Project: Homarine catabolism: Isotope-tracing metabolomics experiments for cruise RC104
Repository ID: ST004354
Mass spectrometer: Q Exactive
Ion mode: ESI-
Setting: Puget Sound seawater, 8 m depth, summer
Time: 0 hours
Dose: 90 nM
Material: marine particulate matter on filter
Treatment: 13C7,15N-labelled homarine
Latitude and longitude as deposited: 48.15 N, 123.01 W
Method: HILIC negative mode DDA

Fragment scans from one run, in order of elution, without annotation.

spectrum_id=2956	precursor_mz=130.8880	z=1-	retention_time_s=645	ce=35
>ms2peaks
1) 130.8881 : 999

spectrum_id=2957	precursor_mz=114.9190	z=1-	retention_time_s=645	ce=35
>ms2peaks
1) 59.0127 : 19
2) 71.0126 : 28
3) 71.0490 : 29
4) 73.0395 : 11
5) 75.9316 : 11
6) 103.9465 : 10
7) 114.9191 : 999

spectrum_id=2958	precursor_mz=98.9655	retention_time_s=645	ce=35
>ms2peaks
1) 52.2853 : 910
2) 57.4039 : 850
3) 57.8458 : 955
4) 59.7629 : 986
5) 64.7207 : 961
6) 65.2246 : 871
7) 69.8063 : 936
8) 72.8810 : 999
9) 73.0682 : 968
10) 82.1280 : 968

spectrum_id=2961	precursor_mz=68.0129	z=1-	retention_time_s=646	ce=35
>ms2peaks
1) 50.0024 : 410
2) 53.7383 : 16
3) 54.6134 : 17
4) 56.7622 : 17
5) 62.2165 : 18
6) 62.8021 : 17
7) 63.3847 : 18
8) 65.9973 : 24
9) 68.0129 : 999

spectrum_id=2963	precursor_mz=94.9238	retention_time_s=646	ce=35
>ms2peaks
1) 76.9688 : 999
2) 94.9238 : 78

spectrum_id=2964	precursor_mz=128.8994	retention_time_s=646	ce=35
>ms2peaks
1) 128.8910 : 999

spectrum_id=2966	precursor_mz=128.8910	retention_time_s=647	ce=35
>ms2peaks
1) 128.8910 : 999

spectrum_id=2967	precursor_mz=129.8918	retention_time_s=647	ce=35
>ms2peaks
1) 65.0132 : 9
2) 129.8918 : 999

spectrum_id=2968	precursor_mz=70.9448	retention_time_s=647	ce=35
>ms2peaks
1) 51.2263 : 52
2) 56.4615 : 55
3) 67.0109 : 51
4) 69.4414 : 46
5) 70.9448 : 999

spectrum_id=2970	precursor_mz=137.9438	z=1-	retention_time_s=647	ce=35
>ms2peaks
1) 61.9871 : 999
2) 69.9330 : 42
3) 72.9855 : 40
4) 108.0205 : 192
5) 129.8305 : 45
6) 137.9438 : 162

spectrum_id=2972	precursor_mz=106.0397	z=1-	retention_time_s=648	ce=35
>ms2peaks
1) 59.9953 : 26
2) 64.0180 : 128
3) 65.0133 : 175
4) 79.0062 : 5
5) 79.0288 : 8
6) 106.0399 : 999

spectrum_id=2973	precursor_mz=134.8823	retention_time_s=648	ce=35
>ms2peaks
1) 59.0126 : 9
2) 71.0125 : 7
3) 72.9918 : 14
4) 75.0075 : 137
5) 89.0231 : 11
6) 99.9246 : 30
7) 134.8825 : 999
